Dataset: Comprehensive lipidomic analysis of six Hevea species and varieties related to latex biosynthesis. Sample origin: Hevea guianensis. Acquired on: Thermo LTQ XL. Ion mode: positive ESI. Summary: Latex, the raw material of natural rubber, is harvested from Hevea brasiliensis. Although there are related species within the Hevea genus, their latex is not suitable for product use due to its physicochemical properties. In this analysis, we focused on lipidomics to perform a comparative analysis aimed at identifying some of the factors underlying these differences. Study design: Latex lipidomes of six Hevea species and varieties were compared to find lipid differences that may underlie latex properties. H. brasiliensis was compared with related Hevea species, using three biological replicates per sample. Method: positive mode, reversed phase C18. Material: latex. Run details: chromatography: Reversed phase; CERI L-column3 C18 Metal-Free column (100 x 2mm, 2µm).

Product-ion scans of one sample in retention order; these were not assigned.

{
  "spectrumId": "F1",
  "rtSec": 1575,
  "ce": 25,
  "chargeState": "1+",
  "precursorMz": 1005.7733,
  "ions": {"291.2308": 5,"305.2465": 100,"319.2619": 3,"333.2774": 3,"361.2726": 9,"683.5213": 18,"1005.7717": 75}
}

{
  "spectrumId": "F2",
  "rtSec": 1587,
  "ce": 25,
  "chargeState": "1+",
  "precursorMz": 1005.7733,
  "ions": {"291.2329": 3,"305.2465": 100,"361.2731": 9,"409.1042": 2,"683.5208": 17,"985.2633": 2,"986.2624": 4,"1005.7716": 73}
}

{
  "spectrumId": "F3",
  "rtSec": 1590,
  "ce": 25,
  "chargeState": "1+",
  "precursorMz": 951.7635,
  "ions": {"165.1266": 3,"235.1686": 2,"289.2153": 2,"291.2309": 65,"292.2334": 2,"305.2464": 83,"347.2569": 11,"361.2721": 11,"629.5105": 16,"641.5113": 3,"643.5269": 19,"669.5057": 15,"687.5114": 2,"948.7239": 2,"949.7484": 7,"951.7618": 100}
}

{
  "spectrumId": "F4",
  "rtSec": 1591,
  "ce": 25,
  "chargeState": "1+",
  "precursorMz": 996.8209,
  "ions": {"116.0177": 13,"152.8168": 13,"164.1804": 12,"196.2088": 13,"279.7640": 13,"286.6865": 12,"291.2312": 100,"292.2343": 18,"305.2452": 22,"359.9079": 14,"438.1913": 13,"551.9339": 13,"672.3173": 13,"759.0561": 18,"780.0306": 16,"784.3206": 14,"788.4211": 13,"949.7466": 51,"950.7490": 33,"994.7539": 25}
}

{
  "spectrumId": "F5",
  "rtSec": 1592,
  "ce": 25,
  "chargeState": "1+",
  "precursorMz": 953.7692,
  "ions": {"105.8627": 3,"165.1266": 3,"235.1683": 3,"291.2311": 77,"292.2342": 16,"305.2466": 100,"306.2499": 21,"307.2524": 2,"329.2463": 2,"347.2569": 12,"348.2600": 3,"361.2727": 13,"362.2758": 3,"629.5111": 16,"630.5140": 8,"643.5270": 20,"644.5294": 9,"669.5061": 14,"670.5094": 6,"687.5154": 2,"951.7627": 69,"953.7675": 16}
}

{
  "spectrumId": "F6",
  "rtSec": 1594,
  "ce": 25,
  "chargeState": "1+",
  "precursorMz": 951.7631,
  "ions": {"165.1266": 2,"265.2518": 2,"291.2312": 76,"305.2467": 87,"347.2571": 11,"361.2731": 12,"629.5114": 19,"641.5119": 3,"643.5275": 22,"655.4900": 2,"669.5059": 16,"687.5134": 2,"948.7286": 2,"949.7514": 5,"951.7627": 100}
}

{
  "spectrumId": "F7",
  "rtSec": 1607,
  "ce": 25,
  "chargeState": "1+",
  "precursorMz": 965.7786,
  "ions": {"291.2309": 37,"292.2344": 6,"305.2465": 100,"347.2582": 6,"361.2728": 9,"643.5278": 16,"655.4878": 8,"656.4916": 3,"683.5204": 8,"963.7539": 7,"965.7760": 70}
}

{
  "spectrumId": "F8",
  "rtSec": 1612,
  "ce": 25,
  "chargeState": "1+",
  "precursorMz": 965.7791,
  "ions": {"165.1266": 3,"291.2310": 100,"292.2339": 10,"305.2462": 54,"319.2609": 6,"329.2447": 3,"347.2569": 15,"361.2735": 5,"629.5084": 2,"643.5270": 10,"655.4875": 17,"656.4880": 4,"657.5423": 17,"683.5207": 5,"963.7459": 22,"965.7764": 60}
}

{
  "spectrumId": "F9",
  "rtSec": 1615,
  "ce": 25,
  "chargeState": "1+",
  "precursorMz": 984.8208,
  "ions": {"127.0673": 12,"134.1605": 11,"137.0777": 12,"269.9940": 12,"291.2296": 100,"305.0330": 13,"631.5253": 29,"637.7748": 13,"663.8417": 13,"669.3333": 11,"674.5999": 15,"712.7729": 13,"795.2976": 13,"822.8671": 15,"849.1198": 13,"937.7580": 17,"939.7568": 32}
}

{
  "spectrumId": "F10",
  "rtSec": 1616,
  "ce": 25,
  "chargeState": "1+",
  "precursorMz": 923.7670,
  "ions": {"109.1005": 2,"121.1003": 3,"135.1155": 2,"149.1317": 2,"153.0903": 2,"247.2434": 2,"265.2524": 2,"291.2306": 6,"303.2314": 3,"305.2463": 73,"306.2499": 2,"361.2723": 10,"601.5170": 27,"602.5204": 2,"615.5328": 2,"639.4953": 2,"641.5110": 17,"643.5270": 18,"659.5233": 3,"661.5403": 2,"921.7488": 7,"923.7665": 100}
}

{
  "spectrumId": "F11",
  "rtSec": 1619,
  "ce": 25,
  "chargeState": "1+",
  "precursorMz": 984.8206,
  "ions": {"129.8680": 8,"129.8873": 9,"157.0089": 10,"182.0925": 10,"184.1020": 10,"235.7731": 11,"291.2310": 100,"347.2535": 13,"354.7034": 11,"359.6812": 10,"394.1064": 11,"402.0396": 9,"416.0023": 10,"463.6771": 11,"631.5288": 26,"655.4823": 13,"796.2525": 12,"939.7619": 30}
}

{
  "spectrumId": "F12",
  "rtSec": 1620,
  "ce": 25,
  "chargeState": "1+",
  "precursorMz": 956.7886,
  "ions": {"106.0865": 4,"291.2308": 65,"292.2344": 29,"293.2395": 5,"305.2463": 71,"306.2500": 41,"307.2548": 5,"347.2573": 11,"348.2600": 4,"361.2742": 5,"362.2761": 3,"601.5215": 5,"629.5070": 7,"631.5280": 4,"632.5317": 12,"645.5403": 5,"646.5459": 13,"647.5646": 3,"670.5076": 12,"909.7477": 6,"954.7815": 100,"956.7959": 7}
}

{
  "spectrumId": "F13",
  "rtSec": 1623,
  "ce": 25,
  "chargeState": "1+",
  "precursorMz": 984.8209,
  "ions": {"116.9347": 20,"211.8625": 22,"291.2316": 100,"356.3136": 21,"421.8507": 22,"939.7579": 36,"982.8090": 55}
}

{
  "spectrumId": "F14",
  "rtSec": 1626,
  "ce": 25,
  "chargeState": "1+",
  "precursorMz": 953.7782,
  "ions": {"105.9753": 5,"165.1265": 2,"291.2310": 62,"305.2466": 83,"347.2571": 8,"361.2726": 10,"631.5270": 16,"645.5418": 16,"669.5062": 15,"951.7694": 2,"953.7770": 100}
}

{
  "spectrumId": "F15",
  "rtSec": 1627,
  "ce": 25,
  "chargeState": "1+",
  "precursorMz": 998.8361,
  "ions": {"121.1367": 87,"176.9413": 92,"272.0894": 73,"442.5169": 78,"639.0336": 100,"742.1596": 90,"826.5400": 92,"844.5330": 100}
}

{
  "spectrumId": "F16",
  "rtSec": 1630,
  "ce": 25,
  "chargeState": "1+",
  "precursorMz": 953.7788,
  "ions": {"105.9752": 5,"291.2309": 72,"305.2465": 97,"347.2572": 9,"361.2726": 11,"631.5266": 19,"645.5414": 21,"663.5547": 2,"669.5056": 17,"950.7156": 3,"951.7507": 2,"953.7764": 100}
}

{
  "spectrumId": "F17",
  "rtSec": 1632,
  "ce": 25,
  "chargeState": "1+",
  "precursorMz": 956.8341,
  "ions": {"106.0865": 5,"291.2308": 75,"292.2341": 35,"305.2463": 89,"306.2497": 53,"307.2531": 4,"347.2570": 8,"348.2599": 5,"361.2725": 9,"362.2758": 8,"629.5098": 3,"631.5274": 9,"632.5289": 19,"633.5294": 5,"645.5425": 7,"646.5455": 17,"647.5468": 3,"669.5041": 6,"670.5090": 17,"671.5114": 4,"911.7664": 5,"954.7808": 100}
}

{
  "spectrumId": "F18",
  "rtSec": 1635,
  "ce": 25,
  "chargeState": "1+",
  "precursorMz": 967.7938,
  "ions": {"291.2312": 2,"305.2466": 100,"361.2727": 10,"645.5421": 19,"683.5211": 8,"967.7933": 70}
}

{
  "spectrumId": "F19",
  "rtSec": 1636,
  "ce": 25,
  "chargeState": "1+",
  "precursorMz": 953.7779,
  "ions": {"105.9747": 4,"291.2307": 77,"292.2337": 4,"305.2462": 100,"306.2490": 5,"347.2560": 9,"361.2716": 11,"631.5269": 20,"645.5421": 18,"663.5564": 2,"669.5065": 16,"950.7287": 4,"951.7192": 4,"953.7768": 91}
}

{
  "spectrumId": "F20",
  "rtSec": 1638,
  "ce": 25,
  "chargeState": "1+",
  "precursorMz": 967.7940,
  "ions": {"291.2303": 2,"305.2465": 100,"361.2727": 10,"645.5419": 19,"683.5220": 8,"967.7928": 66}
}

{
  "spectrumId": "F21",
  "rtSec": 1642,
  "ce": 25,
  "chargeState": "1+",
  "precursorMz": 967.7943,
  "ions": {"291.2305": 11,"292.2346": 2,"305.2462": 100,"361.2719": 10,"645.5412": 21,"659.5611": 2,"683.5203": 9,"965.7528": 2,"967.7925": 88}
}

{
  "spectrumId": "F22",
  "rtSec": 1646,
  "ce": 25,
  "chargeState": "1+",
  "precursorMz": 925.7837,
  "ions": {"102.8646": 5,"109.1003": 2,"265.2492": 2,"291.2306": 5,"303.2299": 2,"305.2465": 68,"306.2504": 3,"361.2722": 11,"603.5323": 22,"604.5362": 2,"617.5457": 2,"641.5115": 11,"643.5258": 13,"645.5419": 10,"661.5353": 2,"923.7704": 4,"925.7818": 100}
}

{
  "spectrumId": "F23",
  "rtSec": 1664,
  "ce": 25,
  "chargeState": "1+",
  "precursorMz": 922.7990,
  "ions": {"101.9792": 37,"160.7965": 44,"206.2532": 43,"215.0893": 50,"258.3255": 45,"320.9186": 46,"399.1457": 42,"471.7212": 51,"628.1501": 49,"891.3393": 54,"922.7987": 100}
}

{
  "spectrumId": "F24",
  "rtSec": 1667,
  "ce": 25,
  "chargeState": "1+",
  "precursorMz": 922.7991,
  "ions": {"147.0927": 83,"178.9551": 81,"221.1468": 84,"264.3011": 82,"277.1795": 94,"331.1853": 91,"359.1706": 100,"413.6808": 95,"760.5593": 92}
}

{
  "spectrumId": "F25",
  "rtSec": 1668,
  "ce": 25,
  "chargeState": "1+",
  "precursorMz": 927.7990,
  "ions": {"103.0885": 5,"265.2520": 3,"291.2307": 3,"305.2462": 88,"306.2493": 7,"328.2810": 2,"333.0743": 14,"334.0753": 3,"361.2724": 15,"362.2765": 2,"605.5481": 30,"606.5479": 3,"643.5274": 22,"644.5346": 2,"645.5425": 18,"646.5347": 2,"661.5402": 2,"663.5366": 2,"909.2303": 8,"910.2436": 2,"925.7847": 7,"927.7961": 100}
}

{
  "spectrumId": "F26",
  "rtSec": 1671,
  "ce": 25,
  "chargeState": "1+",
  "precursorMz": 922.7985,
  "ions": {"342.3093": 90,"361.9203": 84,"381.3362": 91,"398.3268": 95,"460.3047": 80,"654.7770": 95,"902.9105": 100}
}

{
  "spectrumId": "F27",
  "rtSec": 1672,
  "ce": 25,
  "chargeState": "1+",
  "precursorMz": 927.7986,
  "ions": {"103.0885": 5,"109.0999": 3,"109.1463": 4,"262.8315": 3,"265.2521": 4,"291.2317": 5,"305.2465": 91,"306.2501": 7,"333.0743": 27,"361.2731": 10,"558.5540": 4,"605.5473": 25,"606.5563": 5,"619.5693": 5,"643.5254": 22,"645.5405": 20,"646.5499": 4,"663.5473": 4,"909.2268": 15,"910.2294": 9,"925.7821": 8,"927.7977": 100}
}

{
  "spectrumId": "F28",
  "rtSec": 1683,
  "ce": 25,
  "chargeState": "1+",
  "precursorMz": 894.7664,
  "ions": {"139.1595": 18,"149.1310": 41,"151.0739": 22,"163.1456": 18,"164.9193": 18,"179.1828": 15,"232.8391": 18,"277.1787": 100,"281.2068": 18,"288.7679": 15,"317.2076": 27,"436.4542": 16,"519.4084": 16,"563.3157": 19,"587.5742": 15,"670.8198": 19,"673.7161": 16,"738.0277": 16,"765.8043": 19,"783.7790": 17,"836.9398": 19}
}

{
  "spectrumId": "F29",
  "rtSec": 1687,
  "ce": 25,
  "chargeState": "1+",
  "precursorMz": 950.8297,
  "ions": {"158.0080": 87,"531.0024": 77,"636.7034": 100,"651.1985": 78,"659.7015": 88,"670.1028": 76,"691.5842": 79,"710.7523": 94,"778.9558": 74,"798.4636": 81}
}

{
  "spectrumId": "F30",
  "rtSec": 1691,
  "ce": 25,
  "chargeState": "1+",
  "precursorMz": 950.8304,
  "ions": {"112.0469": 79,"139.0104": 100,"151.1012": 82,"152.1885": 71,"190.8082": 72,"192.9810": 75,"212.2470": 72,"252.1508": 80,"284.9728": 73,"301.8344": 85,"404.3352": 85,"500.2355": 93,"582.9240": 77,"736.2435": 98,"794.8412": 91,"806.4838": 92}
}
